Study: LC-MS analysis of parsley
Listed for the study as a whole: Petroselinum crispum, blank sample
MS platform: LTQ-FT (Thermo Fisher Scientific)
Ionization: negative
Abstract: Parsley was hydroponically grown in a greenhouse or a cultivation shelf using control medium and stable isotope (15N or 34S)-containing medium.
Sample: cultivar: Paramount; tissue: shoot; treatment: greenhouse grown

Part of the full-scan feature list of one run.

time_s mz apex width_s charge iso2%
2372 355.104 2.0e4 25 - -
2374 305.107 7.1e4 23 1 -
2374 713.302 5.2e4 14 1 -
2374 581.568 1.9e4 19 - -
2374 526.180 1.8e4 14 - -
2376 857.200 9.3e4 16 1 13
2376 1157.358 4.1e4 16 1 29
2376 499.146 2.4e4 14 1 -
2376 811.194 2.0e4 18 1 28
2378 691.300 7.9e4 14 1 -
2378 1077.331 5.5e4 10 1 20
2378 699.253 4.0e4 16 1 15
2378 593.151 3.4e4 20 - -
2378 805.350 1.9e4 12 1 -
2380 817.386 4.9e4 12 1 -
2380 603.233 4.8e4 13 1 -
2380 437.167 3.3e4 18 1 -
2380 823.360 3.0e4 9 1 -
2380 891.385 2.3e4 16 1 -
2382 385.187 7.6e4 18 1 -
2382 683.259 6.1e4 18 1 -
2382 813.376 4.0e4 14 1 -
2382 1015.443 2.1e4 13 1 -
2382 985.414 1.8e4 24 1 -
2384 917.330 6.0e4 12 1 14
2384 679.152 3.7e4 18 1 -
2384 448.183 1.8e4 14 - -
2384 947.213 1.8e4 18 1 -
2384 499.204 1.7e4 18 - -
2386 1111.351 9.4e4 12 1 21
2386 913.320 2.6e4 12 1 -
2386 1039.351 2.0e4 14 1 -
2388 487.146 9.3e4 24 1 -
2388 1187.367 6.8e4 12 1 26
2388 1107.341 4.6e4 14 1 19
2388 669.167 4.0e4 14 1 -
2388 993.346 3.7e4 12 1 19
2388 1233.372 3.0e4 12 1 23
2388 517.157 1.8e4 18 1 -
2388 449.109 1.7e4 43 - -
